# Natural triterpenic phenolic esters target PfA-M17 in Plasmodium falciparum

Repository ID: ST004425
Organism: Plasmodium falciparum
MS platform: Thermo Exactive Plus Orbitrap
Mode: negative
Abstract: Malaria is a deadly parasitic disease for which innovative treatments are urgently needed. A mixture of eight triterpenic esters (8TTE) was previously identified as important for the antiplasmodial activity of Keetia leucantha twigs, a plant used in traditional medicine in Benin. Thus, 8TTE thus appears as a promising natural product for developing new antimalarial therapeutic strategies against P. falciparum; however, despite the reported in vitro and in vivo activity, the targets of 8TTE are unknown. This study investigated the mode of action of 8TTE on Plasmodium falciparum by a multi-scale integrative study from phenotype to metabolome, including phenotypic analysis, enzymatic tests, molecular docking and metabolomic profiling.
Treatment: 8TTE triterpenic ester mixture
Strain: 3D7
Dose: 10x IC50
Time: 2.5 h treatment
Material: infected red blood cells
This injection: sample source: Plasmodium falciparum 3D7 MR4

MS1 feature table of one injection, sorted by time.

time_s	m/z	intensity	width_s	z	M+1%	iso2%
1054	288.161	3.5e6	5	1	24	2
1054	350.919	2.7e6	66	-	-	-
1054	459.305	2.6e6	6	1	28	4
1054	314.196	2.0e6	12	1	19	-
1054	308.146	1.9e6	6	1	13	-
1054	475.276	1.7e6	5	1	24	-
1054	332.168	1.5e6	6	1	10	6
1054	282.242	1.4e6	7	1	17	-
1054	316.175	1.2e6	7	-	-	-
1054	400.232	8.8e5	8	1	25	-
1054	262.120	8.4e5	6	1	12	32
1054	525.352	8.3e5	8	-	-	-
1054	483.305	8.1e5	6	1	29	-
1054	278.115	7.4e5	7	1	16	33
1054	372.901	7.4e5	117	-	-	-
1054	331.171	6.4e5	6	-	-	-
1054	502.176	6.2e5	4	1	17	25
1054	402.248	6.1e5	7	1	20	-
1054	564.435	5.2e5	9	1	36	-
1054	304.175	4.8e5	19	1	15	-
1054	466.326	4.4e5	6	1	30	-
1054	485.321	4.0e5	8	1	26	-
1056	527.404	3.5e6	6	1	32	4
1056	543.399	7.3e5	6	1	30	-
1056	250.180	6.5e5	7	1	17	-
1056	452.311	6.4e5	5	-	-	-
1056	302.159	6.3e5	7	1	18	-
1056	511.336	5.1e5	7	1	27	-
1056	284.185	3.2e6	7	1	15	-
1056	306.191	2.0e6	18	-	-	-
1056	439.280	1.9e6	6	1	25	-
1056	471.341	6.6e5	7	1	28	-
1056	522.352	5.9e5	6	1	27	-
1057	457.326	1.8e6	8	1	26	5
1058	439.316	3.1e6	6	1	25	3
1058	515.331	3.8e5	18	-	-	-
1058	300.180	6.8e5	24	1	16	-
1059	258.170	9.1e5	14	1	13	-
1059	423.285	5.9e5	7	1	24	-
1059	471.305	2.4e6	12	1	27	-
1059	545.415	6.8e5	5	1	29	-
1059	310.237	4.7e5	6	1	24	-
1060	300.217	1.0e6	9	1	20	-
1061	507.341	1.7e6	6	1	33	4
1061	296.258	5.2e5	6	1	21	-
1061	280.131	4.7e5	5	-	-	-
1061	294.242	4.5e5	6	1	19	-
1062	316.167	3.9e5	13	-	-	-
1063	353.279	2.3e6	7	1	22	-
1063	573.409	1.4e6	6	1	32	6
1063	262.180	5.4e5	10	1	17	-
1063	432.258	7.5e5	7	1	23	-
1063	368.242	6.4e5	8	1	22	-
1063	485.285	5.6e5	7	1	26	-
1063	501.316	4.4e5	6	1	28	-
1063	626.435	4.4e5	5	1	33	-
1063	446.238	3.8e5	7	1	25	-
1064	332.170	1.6e6	6	1	18	-
1064	502.347	4.6e5	5	1	27	-
1065	308.125	3.4e6	7	1	14	31
1065	264.159	1.0e6	6	1	17	-
1065	253.154	8.3e5	7	1	14	-
1065	271.154	8.2e5	10	1	26	-
1065	469.362	6.1e5	9	1	27	-
1065	324.180	6.1e5	7	1	17	-
1066	358.258	6.9e5	7	1	18	-
1066	444.295	4.8e5	5	1	27	-
1066	400.232	1.5e6	5	1	21	-
1067	408.274	9.1e5	6	1	27	-
1067	340.247	8.2e5	6	1	20	-
1067	374.253	4.6e5	7	1	24	-
1067	356.243	1.4e6	6	1	19	-
1067	499.373	4.7e5	6	1	27	-
1067	515.295	4.4e5	6	1	27	-
1067	537.352	3.9e5	7	1	31	-
1068	411.321	1.2e6	6	1	26	-
1069	282.206	1.8e6	7	1	18	-
1069	510.389	6.8e5	11	-	-	-
1070	254.138	2.2e6	11	1	14	-
1070	360.237	1.2e6	7	1	21	-
1070	283.238	6.7e5	9	-	-	-
1070	339.300	5.9e5	9	1	20	-
1070	319.214	4.9e5	9	1	15	35
1070	459.306	8.6e5	8	1	26	-
1071	282.242	1.3e6	6	1	18	-
1071	268.154	1.1e6	6	1	15	-
1073	284.186	1.5e6	6	1	18	-
1073	584.498	1.2e6	7	1	31	-
1073	320.206	6.1e5	8	-	-	-
1073	533.414	2.1e6	5	1	30	6
1073	573.409	1.6e6	6	1	32	6
1073	547.430	1.0e6	5	1	32	-
1073	406.277	5.9e5	6	1	22	-
1073	581.450	5.9e5	7	1	39	-
1073	545.414	5.0e5	6	1	33	-
1073	459.378	4.5e5	8	1	26	-
1073	640.560	3.9e5	6	-	-	-
1074	353.279	1.4e6	8	1	23	-
1074	601.513	1.0e6	4	1	34	-
1074	362.270	5.9e5	6	1	25	18
1074	530.404	5.7e5	4	1	28	-
1074	395.289	5.4e5	13	1	27	-
1075	483.305	5.1e5	6	1	29	-
1075	557.414	2.3e6	6	1	35	6
1075	289.164	1.3e6	10	1	15	26
1075	301.211	9.5e5	16	-	-	-
1075	344.206	9.1e5	7	1	18	-
1076	585.518	1.7e6	4	1	34	-
1076	529.419	1.7e6	12	1	33	-
1076	270.133	1.3e6	6	1	17	-
1076	526.456	6.7e5	6	1	35	-
1076	599.461	5.7e5	6	1	25	-
1076	510.425	4.5e5	5	1	30	-
1077	284.265	2.2e6	4	-	-	-
1077	511.409	2.1e6	6	1	35	-
1077	284.250	2.0e6	3	-	-	-
1077	531.435	1.8e6	7	1	32	-
1077	514.409	1.7e6	5	1	30	-
1077	568.503	1.3e6	6	1	26	-
1077	528.435	8.7e5	6	1	32	-
1077	284.247	7.3e5	4	1	25	-
1077	555.435	6.9e5	6	1	32	-
1077	458.346	6.8e5	7	1	28	-
1077	326.232	6.6e5	7	-	-	-
1077	545.451	4.9e5	7	-	-	-
1077	582.482	4.9e5	6	1	34	-
1077	543.399	4.5e5	11	1	37	-
1077	558.445	3.8e5	10	-	-	-
1077	527.404	2.7e6	6	1	31	7
1077	390.282	1.6e6	7	1	16	-
1077	514.456	1.5e6	5	1	31	-
1077	366.260	1.2e6	8	1	22	-
1077	389.286	7.7e5	6	-	-	-
1077	591.505	7.4e5	5	1	35	-
1077	583.466	6.8e5	7	1	31	-
1077	380.245	4.7e5	6	-	-	-
1077	252.196	4.4e5	7	-	-	-
1077	516.424	3.9e5	6	-	-	-
1078	260.149	1.8e6	6	1	12	-
1078	302.159	4.7e5	7	-	-	-
1078	482.203	4.4e5	6	-	-	-
1078	457.362	3.8e5	7	1	30	-
1078	443.383	2.8e6	7	1	28	-
1078	542.451	2.8e6	6	1	30	6
1078	543.435	2.3e6	5	1	34	-
1078	289.211	1.9e6	7	1	15	-
1078	653.555	1.2e6	5	1	51	-
1078	270.206	1.2e6	9	1	18	-
1078	344.279	1.1e6	6	-	-	-
1078	285.253	9.6e5	3	-	-	-
1078	499.409	7.3e5	12	-	-	-
1078	320.234	7.3e5	6	-	-	-
1078	304.175	7.0e5	6	-	-	-
1078	499.446	6.8e5	6	1	32	-
1078	344.242	6.8e5	8	1	22	-
1078	460.362	6.2e5	8	1	30	-
1078	524.404	5.9e5	6	-	-	-
1078	499.336	4.1e5	5	-	-	-
1079	285.252	6.8e5	4	-	-	-
1079	515.331	4.6e5	6	-	-	-
1079	587.461	4.0e5	7	1	39	-
1079	497.430	3.9e6	9	1	33	5
1079	553.456	3.6e6	5	1	34	4
1079	508.409	1.9e6	5	1	30	-
1079	485.357	1.5e6	3	1	25	-
1079	466.326	1.3e6	4	1	26	-
1079	456.294	4.8e5	4	-	-	-
1080	328.211	3.5e6	6	1	16	-
1080	257.186	2.2e6	7	1	14	-
1080	318.190	1.2e6	7	-	-	-
1080	511.372	8.3e5	3	1	36	-
1080	284.293	6.5e5	5	-	-	-
1080	515.294	6.2e5	8	1	28	-
1080	278.152	5.2e5	4	-	-	-
1080	447.295	5.2e5	4	-	-	-
1080	501.316	4.9e5	6	-	-	-
1080	442.279	4.5e5	5	-	-	-
1080	500.332	4.4e5	7	-	-	-
1080	291.179	4.2e5	11	-	-	-
1080	458.310	4.1e5	4	-	-	-
1080	439.279	4.0e5	5	-	-	-
1080	471.341	3.2e6	4	1	23	-
1080	282.170	1.8e6	6	1	12	-
1080	511.336	1.8e6	5	1	29	-
1081	264.136	9.8e5	10	1	16	38
1081	541.383	6.5e5	6	1	28	-
1081	523.372	3.7e5	6	-	-	-
1082	356.242	6.1e5	7	1	23	-
1082	458.274	3.9e5	5	-	-	-
1082	387.284	3.7e5	8	-	-	-
1082	485.285	2.4e6	6	1	26	-
1082	255.122	2.1e6	6	1	14	-
1082	522.352	9.0e5	6	1	31	-
1082	275.185	4.4e5	7	-	-	-
1083	541.347	3.6e6	4	1	31	5
1083	385.305	3.5e6	10	1	23	-
1083	565.455	2.4e6	9	1	36	5
1083	597.409	8.4e5	4	1	36	-
1083	527.367	7.7e5	6	1	28	-
1083	489.316	6.0e5	8	-	-	-
1083	368.242	6.0e5	7	1	24	-
1083	452.311	5.2e5	8	-	-	-
1083	331.222	4.6e5	24	-	-	-
1083	487.300	4.3e5	8	1	30	-
1084	301.175	4.6e5	7	-	-	-
1086	492.415	4.6e5	4	1	40	-
1086	298.273	4.1e5	4	-	-	-
1087	253.191	2.3e6	5	1	14	-
1087	525.424	1.4e6	3	1	31	-
1087	512.441	7.1e5	4	-	-	-
1087	300.180	3.4e6	5	1	16	-
1087	261.169	9.2e5	7	1	16	-
1087	343.222	6.2e5	8	-	-	-
1087	533.391	4.5e5	3	-	-	-
1088	469.289	3.0e6	6	1	24	-
1088	525.352	2.6e6	7	1	31	-
1088	507.341	2.2e6	7	1	27	-
1088	450.296	1.9e6	7	1	24	-
1088	287.196	1.9e6	6	1	16	-
1088	457.326	1.1e6	7	-	-	-
1088	539.331	1.1e6	6	1	30	-
1088	459.305	1.0e6	10	-	-	-
1088	480.342	8.1e5	4	1	30	-
1088	465.294	6.5e5	5	1	35	-
1088	556.357	5.9e5	7	1	30	-
1088	552.436	4.8e5	6	-	-	-
1088	402.248	4.4e5	10	-	-	-
1088	499.300	1.8e6	8	1	28	-
1088	540.363	1.6e6	7	1	34	-
1088	332.168	1.5e6	8	-	-	-
1088	454.325	8.9e5	8	1	37	-
1088	256.227	7.2e5	7	1	17	-
1088	497.321	6.3e5	13	1	25	-
1089	443.311	2.0e6	6	1	24	-
1089	553.347	5.1e5	8	-	-	-
1089	318.210	4.0e5	7	-	-	-
1089	512.320	4.0e5	7	1	25	-
1089	284.267	1.2e6	7	1	25	-
1089	424.089	1.0e6	8	1	16	-
1089	400.232	8.7e5	8	-	-	-
1089	524.368	6.8e5	20	1	31	-
1089	413.358	6.5e5	6	-	-	-
1089	510.352	4.3e5	8	1	29	-
1090	473.321	3.4e6	11	1	27	-
1090	475.276	3.3e6	6	1	24	5
1090	510.389	3.2e6	7	1	30	6
1090	523.336	2.3e6	6	1	25	-
1090	484.337	2.0e6	7	1	32	-
1090	308.146	1.2e6	7	1	16	-
1090	262.120	9.6e5	7	-	-	-
1090	331.171	6.8e5	8	-	-	-
1090	585.409	6.4e5	5	1	33	-
1090	436.217	6.3e5	11	-	-	-
1090	482.357	5.5e5	7	1	27	-
1090	288.161	5.3e5	7	-	-	-
1090	454.280	5.2e5	10	-	-	-
1090	439.280	4.2e5	9	-	-	-
1090	582.446	4.0e5	11	1	38	-
1091	317.206	2.7e6	8	-	-	-
1091	470.321	2.1e6	7	1	27	-
1091	385.269	1.2e6	11	-	-	-
1091	578.415	9.4e5	6	1	39	-
1091	386.253	7.7e5	11	-	-	-
1091	537.352	7.4e5	6	1	29	-
1091	362.217	6.5e5	7	1	22	-
1091	493.326	5.7e5	17	-	-	-
1091	472.289	5.4e5	5	1	33	-
1091	340.248	4.6e5	10	1	24	-
1091	282.243	1.0e6	7	1	18	-
1091	483.305	8.3e5	12	1	30	-
1091	543.362	8.1e5	8	1	40	-
1091	526.347	4.9e5	8	1	30	-
1092	351.264	1.5e6	8	1	21	-
1092	451.316	1.3e6	6	1	32	104
1092	441.295	8.2e5	12	1	24	-
1092	284.186	2.9e6	11	1	15	-
1092	495.342	2.7e6	7	1	30	-
1092	303.191	1.1e6	6	1	13	-
1092	538.384	7.0e5	8	1	37	-
1092	512.368	6.7e5	12	1	32	-
1092	576.399	5.5e5	4	1	39	-
1092	481.289	3.7e5	6	-	-	-
1092	496.337	3.7e5	7	-	-	-
1093	434.301	2.9e6	7	1	24	-
1093	310.164	1.4e6	8	1	17	-
1093	513.352	7.9e5	17	1	29	-
1093	255.170	1.9e6	7	1	12	-
1093	370.258	1.4e6	5	1	22	-
1093	483.342	5.5e5	12	-	-	-
1093	315.191	4.7e5	10	-	-	-
1094	356.279	1.2e6	4	1	21	-
1094	384.274	8.2e5	4	-	-	-
1094	302.232	6.0e5	5	-	-	-
1094	427.316	3.7e5	12	-	-	-
1095	499.446	8.7e5	6	1	31	-
1095	346.185	7.1e5	6	-	-	-
1095	527.440	6.6e5	6	1	29	-
1095	438.284	4.7e5	4	-	-	-
1096	304.175	3.7e6	6	1	15	-
1096	352.248	2.4e6	5	1	21	-
1096	274.165	1.4e6	13	1	13	-
1096	468.342	1.3e6	10	1	29	-
1096	497.357	1.2e6	11	1	30	-
1096	260.149	1.2e6	11	1	15	-
1096	285.180	7.8e5	12	-	-	-
1096	443.347	6.9e5	4	1	24	-
1096	471.342	6.0e5	5	-	-	-
1096	529.420	4.2e5	6	1	39	-
1096	555.326	8.0e5	4	1	31	-
1096	425.337	7.7e5	10	1	23	-
1096	412.269	6.4e5	4	-	-	-
1096	420.274	4.0e5	4	-	-	-
1096	329.159	3.9e5	5	-	-	-
1097	439.316	2.8e6	7	1	30	-
1097	328.284	9.4e5	6	1	24	-
1097	411.321	6.2e5	8	1	25	-
1097	298.237	4.3e5	6	-	-	-
1097	284.149	1.2e6	16	1	15	-
1097	286.237	1.2e6	10	1	19	-
1097	593.378	6.4e5	4	-	-	-
1097	252.196	6.3e5	5	-	-	-
1097	338.232	3.7e5	7	-	-	-
1098	468.306	2.9e6	4	1	25	-
1098	301.211	1.5e6	18	-	-	-
1098	283.154	8.9e5	8	1	16	-
1098	506.357	4.8e5	8	1	42	-
1098	354.263	4.3e5	9	-	-	-
1098	277.131	4.2e5	5	-	-	-
1098	538.347	4.0e5	13	-	-	-
1098	481.399	3.9e5	6	-	-	-
1098	421.305	3.1e6	6	1	27	-
1098	340.284	5.6e5	7	-	-	-
1098	315.264	4.6e5	5	-	-	-
1098	327.264	4.4e5	6	-	-	-
1099	452.311	1.4e6	5	-	-	-
1099	536.368	1.1e6	6	1	26	-
1099	362.217	6.1e5	7	-	-	-
1099	269.087	5.0e5	19	-	-	-
1100	428.311	2.2e6	12	1	23	-
1100	383.290	8.6e5	9	1	23	-
1100	293.186	6.6e5	5	-	-	-
1100	436.316	6.2e5	8	1	27	-
1100	520.373	4.8e5	4	-	-	-
1101	251.175	3.6e6	6	1	15	-
1101	453.441	1.2e6	9	1	32	-
1101	329.207	6.7e5	11	1	18	-
1101	345.194	4.1e5	5	-	-	-
1101	262.180	3.7e5	6	-	-	-
1101	355.295	4.6e5	21	-	-	-
1101	342.300	3.8e5	7	-	-	-
1102	399.357	2.1e6	7	1	26	-
1102	276.180	3.7e5	6	-	-	-
1102	296.221	1.6e6	5	1	21	-
1102	299.196	6.9e5	10	-	-	-
1102	556.357	6.5e5	5	1	25	-
1103	481.326	1.5e6	6	1	30	-
1103	509.321	7.4e5	5	1	31	-
1103	566.451	4.6e5	9	1	41	-
1103	299.268	3.1e6	10	1	18	-
1103	523.336	2.1e6	4	1	26	-
1103	526.420	8.3e5	11	-	-	-
1103	470.329	5.0e5	7	-	-	-
1105	311.196	2.0e6	6	1	18	-
1105	454.279	1.5e6	4	1	29	-
1105	595.394	1.1e6	4	1	30	-
1105	470.310	4.6e5	5	-	-	-
1105	456.295	1.3e6	5	1	28	-
1105	526.336	1.1e6	4	1	30	-
1106	525.352	3.8e6	5	1	30	4
1106	528.352	3.6e6	4	1	28	-
1106	527.368	2.1e6	5	1	29	-
1106	541.383	1.0e6	5	1	25	15
1106	334.177	1.0e6	6	1	18	29
1106	541.347	6.2e5	8	1	29	-
1106	261.196	5.4e5	6	-	-	-
1106	542.378	5.2e5	7	1	30	-
1106	472.326	4.5e5	4	-	-	-
1106	459.294	4.1e5	3	-	-	-
1106	612.420	4.0e5	8	1	34	-
1106	526.384	3.5e6	8	1	31	5
1106	598.441	2.9e6	5	1	34	7
1106	399.321	1.7e6	10	1	25	-
1106	529.383	1.5e6	4	1	31	-
1106	553.383	6.4e5	6	1	31	-
1106	596.425	5.8e5	6	1	32	-
1106	545.378	5.2e5	7	1	39	-
1106	528.399	4.8e5	10	1	36	-
1106	339.300	4.3e5	19	-	-	-
1107	387.285	9.4e5	10	1	24	-
1108	298.273	4.0e6	6	1	19	-
1108	266.138	2.0e6	5	1	16	-
1108	335.209	1.4e6	7	1	17	31
1109	401.336	7.1e5	8	1	26	-
1109	250.180	6.7e5	8	-	-	-
1109	294.242	6.2e5	8	1	18	-
1109	601.404	6.0e5	4	1	27	-
1109	584.498	5.2e5	8	1	39	-
1109	368.315	5.4e5	5	-	-	-
1109	318.190	5.3e5	6	-	-	-
1110	367.295	1.6e6	6	1	23	-
